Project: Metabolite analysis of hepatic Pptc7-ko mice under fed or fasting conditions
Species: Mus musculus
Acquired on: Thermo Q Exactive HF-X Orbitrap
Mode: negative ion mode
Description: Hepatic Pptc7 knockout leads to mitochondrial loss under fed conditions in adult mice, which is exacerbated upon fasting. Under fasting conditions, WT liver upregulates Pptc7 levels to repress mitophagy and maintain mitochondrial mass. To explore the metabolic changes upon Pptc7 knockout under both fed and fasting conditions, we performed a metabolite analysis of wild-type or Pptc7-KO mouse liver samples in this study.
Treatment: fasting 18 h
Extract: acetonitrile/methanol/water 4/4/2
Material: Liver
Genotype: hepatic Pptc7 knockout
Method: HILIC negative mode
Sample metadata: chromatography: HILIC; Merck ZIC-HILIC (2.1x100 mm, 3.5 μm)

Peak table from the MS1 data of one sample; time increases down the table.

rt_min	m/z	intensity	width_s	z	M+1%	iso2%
0.05	134.0462	1.8e6	31	-	-	-
0.07	316.9234	9.4e5	29	-	-	-
0.08	135.9699	2.2e6	8	-	-	-
0.08	336.9092	1.6e6	30	-	-	-
0.08	315.9266	1.5e6	30	-	-	-
0.08	156.0041	1.2e6	31	-	-	-
0.11	116.0243	1.5e6	10	-	-	-
0.14	160.9104	5.5e5	28	-	-	-
0.16	114.9352	2.3e6	31	-	-	-
0.16	85.0032	2.1e6	3	-	-	-
0.16	248.9728	1.5e6	26	-	-	-
0.16	116.9714	9.0e5	11	-	-	-
0.16	159.9644	6.9e5	28	-	-	-
0.18	140.9076	7.9e5	5	-	-	-
0.18	154.8759	6.2e5	5	-	-	-
0.18	232.6942	6.0e5	5	-	-	-
0.21	94.9795	3.3e6	30	-	-	-
0.21	116.0243	1.5e6	6	-	-	-
0.21	146.9074	7.8e5	28	-	-	-
0.22	85.0032	2.2e6	5	-	-	-
0.22	93.0083	1.3e6	30	-	-	-
0.22	119.9459	1.3e6	10	-	-	-
0.22	128.0343	8.9e5	30	-	-	-
0.23	124.0005	3.0e6	30	1	4	-
0.23	231.9430	7.3e5	25	-	-	-
0.26	135.9700	2.2e6	9	-	-	-
0.27	137.9855	9.5e5	30	-	-	-
0.29	116.0243	1.4e6	3	-	-	-
0.29	119.9459	1.1e6	10	-	-	-
0.29	140.9074	7.8e5	10	-	-	-
0.29	146.8496	7.8e5	10	-	-	-
0.29	154.8758	6.1e5	10	-	-	-
0.29	141.1228	5.6e5	3	-	-	-
0.31	156.9976	1.7e6	29	-	-	-
0.34	116.0243	1.6e6	3	-	-	-
0.36	521.2652	1.2e6	3	1	33	-
0.36	384.1811	7.1e5	3	-	-	-
0.38	223.0194	2.9e6	29	-	-	-
0.38	85.0032	2.1e6	15	-	-	-
0.38	244.9076	1.6e6	3	-	-	-
0.39	246.9048	1.4e6	3	-	-	-
0.39	481.0342	8.1e5	2	-	-	-
0.40	285.1164	1.1e6	2	-	-	-
0.40	417.0221	8.6e5	2	-	-	-
0.41	353.0096	5.9e5	2	-	-	-
0.42	397.0536	1.2e6	3	-	-	-
0.42	344.0483	7.9e5	2	-	-	-
0.42	328.0707	4.4e6	3	1	13	12
0.42	244.8967	2.6e6	28	-	-	-
0.42	509.2571	2.4e6	5	-	-	-
0.42	491.2471	1.3e6	2	-	-	-
0.42	365.2360	1.2e6	2	-	-	-
0.42	273.0437	9.2e5	3	-	-	-
0.42	176.0014	7.0e5	3	-	-	-
0.42	420.0468	5.9e5	2	-	-	-
0.43	491.3195	3.1e6	2	-	-	-
0.43	96.9590	2.8e6	3	-	-	-
0.43	550.2819	2.1e6	2	-	-	-
0.43	365.0328	2.0e6	2	-	-	-
0.43	279.1627	1.4e6	2	-	-	-
0.43	404.0694	1.3e6	3	-	-	-
0.43	116.9334	1.0e6	30	-	-	-
0.43	527.3045	5.7e5	2	-	-	-
0.44	350.1248	3.0e6	2	-	-	-
0.44	347.1505	2.6e6	2	-	-	-
0.44	381.0765	2.6e6	3	-	-	-
0.44	461.2727	2.3e6	2	-	-	-
0.44	388.0922	1.8e6	2	-	-	-
0.44	464.2691	1.1e6	3	-	-	-
0.45	437.2571	5.2e6	2	-	-	-
0.45	197.0196	2.7e6	3	-	-	-
0.45	148.9692	1.0e6	30	-	-	-
0.45	372.0958	9.5e5	3	-	-	-
0.45	167.9308	9.4e5	4	-	-	-
0.45	194.9878	5.6e5	29	-	-	-
0.46	456.2786	4.3e6	2	-	-	-
0.46	479.2828	4.2e6	3	1	32	-
0.46	509.3302	3.4e6	2	-	-	-
0.46	469.2834	3.4e6	2	-	-	-
0.46	586.4507	3.1e6	2	-	-	-
0.46	495.3141	3.0e6	3	-	-	-
0.46	572.4349	2.4e6	3	-	-	-
0.46	677.5353	1.8e6	2	-	-	-
0.46	600.4665	1.5e6	2	-	-	-
0.46	493.2990	1.5e6	2	-	-	-
0.46	241.0559	1.4e6	4	-	-	-
0.46	279.1268	1.3e6	2	-	-	-
0.46	507.3141	1.2e6	4	-	-	-
0.46	446.2578	1.1e6	4	-	-	-
0.46	224.0270	1.0e6	3	-	-	-
0.46	360.0069	9.4e5	2	-	-	-
0.46	521.2641	9.2e5	2	-	-	-
0.46	491.2829	8.8e5	3	-	-	-
0.46	197.9624	7.7e5	28	-	-	-
0.46	287.9940	7.2e5	8	-	-	-
0.46	225.0246	6.7e5	3	-	-	-
0.47	252.0729	5.1e6	2	-	-	-
0.47	305.9390	3.9e6	3	-	-	-
0.47	630.4813	3.9e6	5	1	39	-
0.47	493.1534	3.7e6	3	-	-	-
